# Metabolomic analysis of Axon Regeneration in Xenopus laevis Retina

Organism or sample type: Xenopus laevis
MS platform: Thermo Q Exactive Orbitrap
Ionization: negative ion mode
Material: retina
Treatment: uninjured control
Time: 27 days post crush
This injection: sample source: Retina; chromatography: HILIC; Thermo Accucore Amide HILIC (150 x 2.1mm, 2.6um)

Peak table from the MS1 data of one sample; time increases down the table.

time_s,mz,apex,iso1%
112,238.9316,5.6e3,-
112,226.8011,5.4e3,-
112,179.8616,5.4e3,-
112,132.8637,5.4e3,-
112,160.0220,4.4e3,-
112,315.7342,2.3e3,-
112,520.9103,2.2e3,-
112,211.8304,2.2e3,-
112,228.7984,2.0e3,-
113,82.9706,4.4e4,-
113,118.0134,1.0e4,-
113,88.0027,2.0e3,-
114,198.8078,2.5e4,-
114,789.4054,3.3e3,-
114,171.8304,2.6e3,-
114,105.0181,2.3e3,-
115,222.7644,1.1e4,-
115,252.0141,1.0e4,-
115,285.7076,9.7e3,-
115,224.7625,7.8e3,-
115,287.7052,7.7e3,-
115,124.9232,7.2e3,-
115,78.9175,6.2e3,-
115,283.7097,3.8e3,-
115,194.8551,2.3e3,-
117,186.0013,3.8e4,-
117,157.8703,3.7e4,-
117,255.8221,3.5e4,-
117,196.8108,3.2e4,-
117,123.9009,2.6e4,-
117,159.8685,2.4e4,-
117,218.8167,2.2e4,-
117,220.8139,2.0e4,-
117,144.9908,1.9e4,-
117,307.9607,1.8e4,-
117,189.9309,1.8e4,-
117,194.9880,1.6e4,-
117,146.9377,1.5e4,-
117,105.9592,1.5e4,-
117,159.8778,1.5e4,-
117,235.9259,1.3e4,-
117,161.8415,1.3e4,-
117,178.8797,1.2e4,-
117,182.8960,1.1e4,-
117,177.8648,9.9e3,-
117,195.8055,8.4e3,-
117,249.0993,7.8e3,-
117,169.8327,7.2e3,-
117,222.8110,7.0e3,-
117,136.9088,6.9e3,-
117,238.8580,5.5e3,-
117,229.7907,5.1e3,-
117,326.8300,5.0e3,-
117,236.0805,4.6e3,-
117,225.8969,4.5e3,-
117,171.8702,3.9e3,-
117,181.8600,3.3e3,-
117,194.9237,3.3e3,-
117,288.0871,3.1e3,-
117,267.9531,2.3e3,-
117,222.8036,2.1e3,-
117,161.8838,2.0e3,-
117,75.0074,2.0e3,-
117,107.9846,2.0e3,-
117,216.8215,1.9e3,-
117,188.8574,1.9e3,-
118,128.9585,1.9e4,-
118,102.9556,9.0e3,-
118,190.0035,5.2e3,-
118,161.8490,3.0e3,-
118,313.7363,2.1e3,-
118,179.8401,2.0e3,-
118,332.1229,1.9e3,-
119,167.8359,8.4e3,-
119,199.8095,3.4e3,-
119,200.8712,1.9e3,-
120,195.8162,3.5e3,-
120,199.7993,3.2e3,-
120,160.8670,2.6e3,-
120,789.3780,2.6e3,-
120,441.6813,2.5e3,-
120,308.9980,2.0e3,-
121,244.8067,1.5e4,-
121,310.7334,5.4e3,-
121,195.8159,3.6e3,-
121,169.8344,1.8e3,-
121,148.9051,1.7e3,-
122,82.9706,3.9e4,-
122,182.8098,8.3e3,-
122,179.8632,2.9e3,-
124,171.8313,3.3e3,-
124,87.7133,2.0e3,-
124,87.7107,2.0e3,-
125,87.7139,1.8e3,-
126,170.8701,4.2e4,-
126,206.7889,4.1e4,-
126,248.9604,3.9e4,-
126,191.8545,3.8e4,-
126,257.8192,3.7e4,-
126,255.8221,3.6e4,-
126,182.8098,3.1e4,-
126,142.8956,3.0e4,-
126,172.8671,2.8e4,-
126,224.7625,2.8e4,-
126,164.0040,2.7e4,-
126,159.8685,2.5e4,-
126,305.9633,2.4e4,-
126,185.8650,2.4e4,-
126,129.9747,2.4e4,-
126,190.9998,2.3e4,-
126,208.7861,2.3e4,-
126,146.9376,2.3e4,-
126,186.1030,2.2e4,-
126,135.9699,2.1e4,-
126,231.8102,2.1e4,-
126,316.9480,2.0e4,-
126,114.0162,2.0e4,-
126,233.8082,1.9e4,-
126,252.0142,1.9e4,-
126,201.8211,1.8e4,-
126,254.0122,1.6e4,-
126,138.0045,1.6e4,-
126,166.8323,1.6e4,-
126,259.8163,1.5e4,-
126,231.9314,1.4e4,-
126,105.9592,1.3e4,-
126,179.9021,1.3e4,-
126,159.8778,1.3e4,-
126,182.8960,1.3e4,-
126,246.8050,1.3e4,-
126,102.9556,1.2e4,-
126,199.8231,1.2e4,-
126,298.9431,1.2e4,-
126,146.9650,1.1e4,-
126,196.9464,1.0e4,-
126,119.9459,9.9e3,-
126,173.0843,9.9e3,-
126,264.9345,9.5e3,-
126,126.8799,9.4e3,-
126,384.9356,9.3e3,-
126,258.9160,9.2e3,-
126,287.7054,9.0e3,-
126,197.8124,8.8e3,-
126,197.8892,8.6e3,-
126,285.7078,8.3e3,-
126,132.8694,8.0e3,-
126,210.8836,7.3e3,-
126,237.7649,7.2e3,-
126,351.9108,6.9e3,-
126,226.7606,6.8e3,-
126,152.9245,6.7e3,-
126,169.8732,6.4e3,-
126,128.8770,5.9e3,-
126,104.9527,5.9e3,-
126,311.1688,5.7e3,-
126,174.8642,5.4e3,-
126,238.8580,5.4e3,-
126,203.8191,5.3e3,-
126,159.8443,5.3e3,-
126,143.8641,5.3e3,-
126,283.7100,4.9e3,-
126,236.0806,4.9e3,-
126,115.0025,4.3e3,-
126,121.0032,4.2e3,-
126,349.9127,4.1e3,-
126,100.9026,3.6e3,-
126,100.9038,3.6e3,-
126,165.9021,3.6e3,-
126,179.8408,3.3e3,-
126,250.7389,3.2e3,-
126,288.0876,3.1e3,-
126,439.6844,3.0e3,-
126,183.8476,2.7e3,-
126,289.7029,2.6e3,-
126,296.9815,2.6e3,-
126,87.7089,2.5e3,-
126,204.7932,2.3e3,-
126,220.9125,2.1e3,-
126,459.1765,2.0e3,-
126,209.0612,2.0e3,-
127,82.9528,2.8e4,-
127,98.9056,8.0e3,-
127,247.7494,2.8e3,-
127,87.7093,2.8e3,-
128,452.9230,6.2e3,-
131,273.7416,2.3e3,-
132,180.8989,4.4e4,-
132,82.9528,4.2e4,-
132,123.9009,4.1e4,-
132,265.7501,4.1e4,-
132,170.8701,3.9e4,-
132,222.7645,3.9e4,-
132,158.8458,3.4e4,-
132,107.9926,3.2e4,-
132,148.0064,3.2e4,-
132,204.7910,3.0e4,-
132,191.8545,2.9e4,-
132,189.9309,2.8e4,-
132,142.8956,2.8e4,-
132,129.9747,2.8e4,-
